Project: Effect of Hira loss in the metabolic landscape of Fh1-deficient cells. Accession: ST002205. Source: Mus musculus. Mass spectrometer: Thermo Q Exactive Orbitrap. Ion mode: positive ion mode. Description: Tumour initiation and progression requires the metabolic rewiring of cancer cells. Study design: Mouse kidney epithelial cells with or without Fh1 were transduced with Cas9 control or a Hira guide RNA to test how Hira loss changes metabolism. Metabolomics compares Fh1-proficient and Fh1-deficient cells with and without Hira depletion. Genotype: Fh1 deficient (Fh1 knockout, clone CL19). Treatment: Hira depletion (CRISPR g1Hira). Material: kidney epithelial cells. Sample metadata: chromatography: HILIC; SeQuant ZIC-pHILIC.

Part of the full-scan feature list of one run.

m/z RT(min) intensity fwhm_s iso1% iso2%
149.071 7.85 2.4e5 38 - -
200.173 7.85 2.3e5 14 - -
240.142 7.85 2.2e5 22 - -
294.133 7.85 2.2e5 8 - -
421.199 7.85 2.2e5 10 - -
212.121 7.85 2.1e5 12 - -
145.097 7.85 2.1e5 12 - -
88.076 7.87 1.3e6 9 - -
328.011 7.87 1.3e6 78 - -
123.055 7.87 1.1e6 12 - -
228.123 7.87 7.4e5 12 - -
166.086 7.87 6.4e5 60 - -
139.050 7.87 6.0e5 22 - -
98.984 7.87 5.0e5 7 - -
231.124 7.87 4.9e5 54 - -
232.117 7.87 4.5e5 10 - -
332.999 7.87 4.4e5 13 - -
262.143 7.87 3.8e5 15 - -
140.011 7.87 3.3e5 41 - -
299.161 7.87 3.1e5 20 - -
150.058 7.87 2.8e5 16 - -
162.043 7.87 2.6e5 7 - -
289.139 7.87 2.4e5 9 - -
308.196 7.87 2.2e5 10 - -
184.097 7.87 2.2e5 28 - -
383.217 7.89 2.3e6 12 21 -
166.053 7.89 2.0e6 6 - -
313.175 7.89 7.4e5 12 - -
212.112 7.89 6.5e5 13 - -
147.022 7.89 5.1e5 8 - -
332.185 7.89 5.0e5 50 - -
344.034 7.89 4.5e5 12 - -
190.117 7.89 4.3e5 14 - -
391.283 7.89 4.2e5 14 - -
416.155 7.89 3.3e5 9 - -
388.196 7.89 2.5e5 8 - -
284.196 7.89 2.5e5 5 - -
187.096 7.89 2.4e5 8 - -
250.988 7.89 2.3e5 9 - -
343.152 7.89 2.2e5 5 - -
485.274 7.89 2.1e5 15 - -
172.110 7.89 2.1e5 10 - -
170.092 7.91 2.3e6 50 9 -
330.008 7.91 1.2e6 50 8 -
148.097 7.91 1.1e6 9 - -
274.187 7.91 9.7e5 9 - -
276.196 7.91 6.7e5 30 13 -
149.023 7.91 6.2e5 12 - -
130.086 7.91 4.9e5 12 - -
187.127 7.91 4.5e5 59 - -
185.092 7.91 3.8e5 13 - -
326.159 7.91 2.9e5 10 - -
102.091 7.91 2.8e5 27 - -
403.229 7.91 2.6e5 6 - -
155.081 7.91 2.6e5 16 - -
374.062 7.91 2.2e5 6 - -
191.110 7.91 2.1e5 6 - -
79.021 7.93 1.9e6 17 - -
241.154 7.93 1.1e6 66 - -
132.065 7.93 9.1e5 9 - -
141.113 7.93 6.0e5 10 - -
386.195 7.93 4.9e5 13 - -
117.066 7.93 4.8e5 10 - -
288.143 7.93 4.6e5 13 - -
127.086 7.93 3.5e5 12 - -
370.233 7.93 3.5e5 10 - -
151.096 7.93 3.3e5 13 - -
227.139 7.93 3.2e5 9 - -
114.055 7.93 2.7e5 10 - -
239.148 7.93 2.6e5 13 - -
190.050 7.93 2.5e5 10 - -
253.179 7.93 2.5e5 12 - -
300.201 7.93 2.1e5 21 - -
88.076 7.95 1.7e6 4 - -
251.000 7.95 1.1e6 74 - -
113.071 7.95 6.9e5 12 - -
409.176 7.95 5.4e5 13 - -
401.247 7.95 5.3e5 44 - -
126.055 7.95 5.2e5 14 - -
377.140 7.95 4.2e5 13 - -
136.087 7.95 3.7e5 42 - -
112.076 7.95 3.7e5 23 - -
212.114 7.95 3.6e5 12 - -
414.259 7.95 3.5e5 8 - -
156.138 7.95 3.0e5 37 - -
129.102 7.95 2.9e5 12 - -
99.055 7.95 2.9e5 10 - -
183.078 7.95 2.8e5 15 - -
372.065 7.95 2.6e5 8 - -
318.129 7.95 2.6e5 6 - -
212.072 7.95 2.4e5 10 - -
89.071 7.95 2.3e5 12 - -
206.140 7.95 2.2e5 14 - -
211.108 7.97 2.5e5 9 - -
398.195 7.97 2.4e5 11 - -
202.180 7.97 2.3e5 5 - -
276.066 8.01 3.0e5 9 - -
579.275 8.01 2.3e5 7 - -
346.031 8.02 4.7e5 53 - -
230.113 8.02 3.8e5 17 - -
199.092 8.02 3.6e5 22 - -
169.097 8.02 2.8e5 24 - -
111.092 8.02 2.5e5 5 - -
79.021 8.04 1.7e6 6 - -
252.996 8.04 6.4e5 53 - -
353.206 8.04 4.2e5 26 - -
177.054 8.04 3.1e5 6 - -
212.130 8.04 2.7e5 3 - -
212.072 8.04 2.5e5 7 - -
365.206 8.06 7.2e5 52 - -
180.102 8.06 3.0e5 26 - -
218.102 8.06 2.9e5 35 - -
250.988 8.06 2.6e5 6 - -
212.063 8.06 2.1e5 12 - -
90.055 8.08 1.6e6 7 - -
162.112 8.08 9.6e5 5 - -
305.251 8.08 4.9e5 27 - -
226.107 8.08 4.4e5 38 - -
332.005 8.08 4.1e5 41 - -
151.096 8.08 3.3e5 32 - -
285.180 8.08 3.0e5 20 - -
243.137 8.08 2.8e5 16 - -
183.078 8.08 2.8e5 21 - -
634.269 8.08 2.2e5 21 - -
428.275 8.10 3.5e5 17 - -
79.021 8.12 1.7e6 12 - -
486.280 8.12 5.1e5 41 - -
149.071 8.12 2.4e5 17 - -
212.177 8.12 2.4e5 35 - -
440.205 8.14 6.7e5 38 - -
401.194 8.14 4.2e5 12 - -
301.142 8.14 3.5e5 12 - -
457.268 8.14 3.4e5 13 - -
126.074 8.14 2.4e5 12 - -
144.982 8.16 2.0e6 15 - -
246.181 8.16 4.4e5 22 - -
199.180 8.16 2.6e5 12 - -
372.065 8.16 2.6e5 10 - -
234.133 8.16 2.1e5 8 - -
102.074 8.18 8.1e5 66 - -
88.112 8.18 3.1e5 14 - -
205.037 8.18 3.0e5 19 - -
183.101 8.18 2.7e5 7 - -
271.165 8.18 2.5e5 22 - -
154.086 8.18 2.3e5 17 - -
288.143 8.20 5.0e5 34 - -
582.200 8.20 4.9e5 10 - -
405.172 8.20 3.2e5 19 - -
139.086 8.20 2.2e5 14 - -
302.138 8.20 2.1e5 26 - -
550.708 8.22 5.7e5 13 - -
385.196 8.22 4.1e5 45 - -
172.110 8.22 2.4e5 17 - -
432.068 8.22 2.3e5 13 - -
149.117 8.22 2.2e5 22 - -
174.112 8.22 2.1e5 7 - -
656.251 8.24 2.0e6 50 - -
225.134 8.24 5.2e5 41 - -
244.118 8.24 3.9e5 42 - -
212.071 8.24 3.3e5 14 - -
230.121 8.24 2.5e5 30 - -
173.117 8.24 2.1e5 13 - -
425.177 8.26 8.0e5 41 - -
204.098 8.26 7.5e5 14 - -
279.159 8.26 7.0e5 42 - -
316.162 8.26 6.5e5 36 - -
261.159 8.26 4.0e5 22 - -
173.092 8.26 2.9e5 7 - -
165.102 8.26 2.9e5 17 - -
223.096 8.26 2.7e5 17 - -
317.154 8.26 2.6e5 19 - -
758.220 8.26 2.2e5 19 - -
157.097 8.28 6.8e5 41 - -
286.200 8.28 3.8e5 60 - -
458.215 8.28 3.4e5 8 - -
212.061 8.28 2.8e5 6 - -
312.158 8.28 2.8e5 23 - -
221.138 8.28 2.2e5 24 - -
446.168 8.30 1.3e6 29 - -
247.129 8.30 1.0e6 13 - -
198.124 8.30 4.0e5 30 - -
662.981 8.30 2.4e5 9 - -
289.139 8.30 2.2e5 9 - -
247.057 8.32 1.3e6 12 - -
98.983 8.32 5.4e5 20 - -
225.123 8.32 2.9e5 40 - -
480.126 8.33 3.6e5 8 - -
445.195 8.33 2.4e5 12 - -
145.097 8.33 2.4e5 31 - -
269.039 8.33 2.3e5 7 - -
426.180 8.33 2.1e5 22 - -
388.196 8.33 2.1e5 10 - -
190.107 8.35 1.8e6 59 - -
125.107 8.35 3.9e5 34 - -
102.091 8.35 2.7e5 16 - -
241.129 8.35 2.6e5 10 - -
187.107 8.37 1.4e6 72 - -
106.086 8.37 1.4e6 16 - -
146.980 8.37 1.0e6 62 - -
105.074 8.37 9.2e5 19 - -
